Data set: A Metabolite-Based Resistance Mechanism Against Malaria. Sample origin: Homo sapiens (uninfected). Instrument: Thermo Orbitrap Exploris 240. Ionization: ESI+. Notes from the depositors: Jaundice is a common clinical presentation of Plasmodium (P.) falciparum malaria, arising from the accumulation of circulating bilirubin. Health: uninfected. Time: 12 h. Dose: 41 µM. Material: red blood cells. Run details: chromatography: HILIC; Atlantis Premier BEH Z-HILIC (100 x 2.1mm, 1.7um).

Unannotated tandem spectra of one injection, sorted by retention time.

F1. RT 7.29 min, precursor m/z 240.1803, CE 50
mass/charge,RelativeIntensity
53.0928,50
57.3120,52
58.0651,100
122.9423,51
137.2425,56
162.6862,50

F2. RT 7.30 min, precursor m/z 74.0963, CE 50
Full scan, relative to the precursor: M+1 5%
mass/charge,RelativeIntensity
46.0651,11
74.0964,100

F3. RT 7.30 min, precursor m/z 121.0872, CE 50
mass/charge,RelativeIntensity
74.0785,100
121.0871,26

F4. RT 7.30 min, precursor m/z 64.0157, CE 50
mass/charge,RelativeIntensity
47.3527,100

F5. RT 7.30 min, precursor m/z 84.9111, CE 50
mass/charge,RelativeIntensity
83.7637,2
84.9112,100
85.0759,4

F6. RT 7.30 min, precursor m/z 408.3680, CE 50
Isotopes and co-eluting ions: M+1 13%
mass/charge,RelativeIntensity
60.9729,87
68.1091,100
71.6707,96
125.6657,92
368.7057,94

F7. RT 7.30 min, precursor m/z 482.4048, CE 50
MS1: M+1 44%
mass/charge,RelativeIntensity
52.6256,62
53.0067,71
53.1058,60
72.2021,67
89.0601,100
99.4550,64
122.6651,60
143.5005,60
157.4443,68
409.6478,58
475.7389,66

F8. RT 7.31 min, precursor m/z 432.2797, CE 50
mass/charge,RelativeIntensity
122.8919,80
127.9921,79
230.0591,100
253.0089,90

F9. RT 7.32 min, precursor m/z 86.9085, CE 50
mass/charge,RelativeIntensity
47.7394,2
57.3103,2
57.4831,2
57.6372,2
70.4532,3
86.9085,100

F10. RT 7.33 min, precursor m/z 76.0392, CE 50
mass/charge,RelativeIntensity
41.4743,100

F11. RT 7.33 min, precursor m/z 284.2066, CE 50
mass/charge,RelativeIntensity
115.3455,88
130.9302,92
184.0471,100
212.3508,97
267.9696,98

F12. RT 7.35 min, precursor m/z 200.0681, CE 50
mass/charge,RelativeIntensity
269.4432,81
303.7851,87
315.6131,89
418.1678,80
783.2294,88
1020.7369,96
1565.4719,100
3219.4727,96

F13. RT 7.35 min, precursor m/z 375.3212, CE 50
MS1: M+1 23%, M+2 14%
mass/charge,RelativeIntensity
69.7225,99
138.8556,98
153.9967,99
173.9267,100

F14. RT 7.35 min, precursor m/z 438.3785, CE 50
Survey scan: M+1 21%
mass/charge,RelativeIntensity
58.7042,73
71.5355,77
75.3037,77
155.3195,68
243.7722,84
362.7636,100

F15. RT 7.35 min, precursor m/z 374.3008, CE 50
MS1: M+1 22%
mass/charge,RelativeIntensity
68.1825,85
73.9458,100
86.2444,98
93.0327,81
105.6705,90

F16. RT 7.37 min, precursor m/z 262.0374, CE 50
mass/charge,RelativeIntensity
58.0653,87
59.0730,100
162.1132,81
227.1644,33

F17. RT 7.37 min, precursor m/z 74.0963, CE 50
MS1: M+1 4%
mass/charge,RelativeIntensity
46.0651,11
74.0964,100

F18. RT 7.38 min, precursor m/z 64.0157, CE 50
mass/charge,RelativeIntensity
47.1106,77
62.0254,100

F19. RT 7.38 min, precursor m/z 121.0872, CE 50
mass/charge,RelativeIntensity
46.6395,5
52.6144,5
74.0785,100
121.0875,28

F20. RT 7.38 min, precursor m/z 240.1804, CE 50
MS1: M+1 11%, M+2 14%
mass/charge,RelativeIntensity
53.0166,100
58.2267,90
66.2055,98
72.6151,97
105.0576,79
137.0380,90
200.4454,89

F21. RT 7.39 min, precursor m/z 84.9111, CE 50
mass/charge,RelativeIntensity
84.9112,100

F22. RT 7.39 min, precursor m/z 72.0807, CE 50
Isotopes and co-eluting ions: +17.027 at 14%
mass/charge,RelativeIntensity
55.0542,37
72.0807,100

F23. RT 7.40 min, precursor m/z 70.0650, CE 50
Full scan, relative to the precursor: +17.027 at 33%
mass/charge,RelativeIntensity
62.2803,8
70.0651,100

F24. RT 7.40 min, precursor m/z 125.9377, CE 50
mass/charge,RelativeIntensity
43.3434,18
56.3295,16
57.6399,20
60.6677,15
71.4659,19
74.8190,21
84.0450,19
84.9109,100
108.0441,23
111.2695,18

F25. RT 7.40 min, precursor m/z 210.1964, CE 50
mass/charge,RelativeIntensity
61.0771,79
129.9186,80
139.1233,100

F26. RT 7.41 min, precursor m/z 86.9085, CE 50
mass/charge,RelativeIntensity
86.9086,100
87.0918,1

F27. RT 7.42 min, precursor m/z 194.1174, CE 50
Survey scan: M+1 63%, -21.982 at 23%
mass/charge,RelativeIntensity
58.0650,39
107.0486,29
135.0443,100
194.1176,60

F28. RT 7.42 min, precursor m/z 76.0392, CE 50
mass/charge,RelativeIntensity
74.8686,91
76.1036,100

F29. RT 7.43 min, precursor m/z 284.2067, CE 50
mass/charge,RelativeIntensity
54.4913,100
70.0769,80
134.0265,83

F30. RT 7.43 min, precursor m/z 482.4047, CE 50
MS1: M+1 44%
mass/charge,RelativeIntensity
51.6607,69
89.0597,89
95.2224,77
222.5777,100
334.0500,76
460.4944,68

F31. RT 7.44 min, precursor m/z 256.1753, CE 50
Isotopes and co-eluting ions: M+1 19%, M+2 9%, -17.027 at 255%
mass/charge,RelativeIntensity
99.7406,100

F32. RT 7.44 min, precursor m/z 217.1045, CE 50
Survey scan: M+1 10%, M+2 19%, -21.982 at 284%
mass/charge,RelativeIntensity
52.0087,71
66.9316,60
75.9617,82
217.1035,100

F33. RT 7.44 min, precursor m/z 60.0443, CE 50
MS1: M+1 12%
mass/charge,RelativeIntensity
42.0338,2
43.0178,37
54.2275,1
60.0444,100

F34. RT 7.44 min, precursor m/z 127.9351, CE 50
mass/charge,RelativeIntensity
43.5489,35
78.1595,37
81.5966,29
82.0654,36
86.9089,100
89.3246,33
94.4862,32
94.5222,40

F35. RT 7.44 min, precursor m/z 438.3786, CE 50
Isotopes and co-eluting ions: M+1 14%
mass/charge,RelativeIntensity
53.7223,100
94.7092,96
97.6247,97
112.6924,95
175.5353,90

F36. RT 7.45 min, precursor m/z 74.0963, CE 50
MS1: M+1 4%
mass/charge,RelativeIntensity
46.0651,10
74.0964,100

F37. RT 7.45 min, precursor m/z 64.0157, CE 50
mass/charge,RelativeIntensity
48.2417,100
54.3522,91

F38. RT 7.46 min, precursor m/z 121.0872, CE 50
mass/charge,RelativeIntensity
53.8878,7
62.2402,9
63.2338,7
73.4476,7
74.0787,100
91.8784,8
121.0877,20

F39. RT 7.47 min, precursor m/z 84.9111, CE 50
mass/charge,RelativeIntensity
84.9112,100

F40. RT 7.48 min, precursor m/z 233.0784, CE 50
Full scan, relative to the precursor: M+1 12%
mass/charge,RelativeIntensity
95.6601,100
103.1695,93
107.7087,81

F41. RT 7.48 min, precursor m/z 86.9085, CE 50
mass/charge,RelativeIntensity
86.9086,100
86.9311,1
87.0917,1

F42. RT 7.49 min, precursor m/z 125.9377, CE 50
mass/charge,RelativeIntensity
41.1255,22
59.5816,18
84.9110,100
90.7646,18
109.6714,19

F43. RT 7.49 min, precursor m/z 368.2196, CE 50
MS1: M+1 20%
mass/charge,RelativeIntensity
65.6069,84
75.4456,100
85.0626,84

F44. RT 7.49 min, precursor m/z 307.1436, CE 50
mass/charge,RelativeIntensity
88.7688,86
100.0189,100
191.5368,90

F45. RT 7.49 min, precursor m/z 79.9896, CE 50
mass/charge,RelativeIntensity
56.6556,96
66.3994,100

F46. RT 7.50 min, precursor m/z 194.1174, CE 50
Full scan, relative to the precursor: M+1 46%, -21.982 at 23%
mass/charge,RelativeIntensity
58.0653,27
107.0498,25
135.0440,100
194.1177,61

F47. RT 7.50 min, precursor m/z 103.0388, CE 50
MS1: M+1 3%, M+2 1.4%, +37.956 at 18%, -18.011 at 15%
mass/charge,RelativeIntensity
43.0179,82
85.0287,100
86.0961,65
94.0121,48
103.0390,80

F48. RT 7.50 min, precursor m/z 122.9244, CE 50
mass/charge,RelativeIntensity
69.0646,17
76.0941,100
80.0497,55
99.9879,18

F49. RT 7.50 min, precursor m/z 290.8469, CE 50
mass/charge,RelativeIntensity
56.8440,6
64.9202,5
65.5373,6
66.7643,6
86.5663,6
87.1394,6
88.1888,6
122.9245,100

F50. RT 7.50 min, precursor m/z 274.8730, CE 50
mass/charge,RelativeIntensity
56.2885,50
62.0050,61
86.2375,47
93.7866,52
119.2498,47
122.9249,100

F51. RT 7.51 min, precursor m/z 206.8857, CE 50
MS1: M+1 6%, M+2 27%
mass/charge,RelativeIntensity
47.7462,18
51.2896,21
122.9246,100
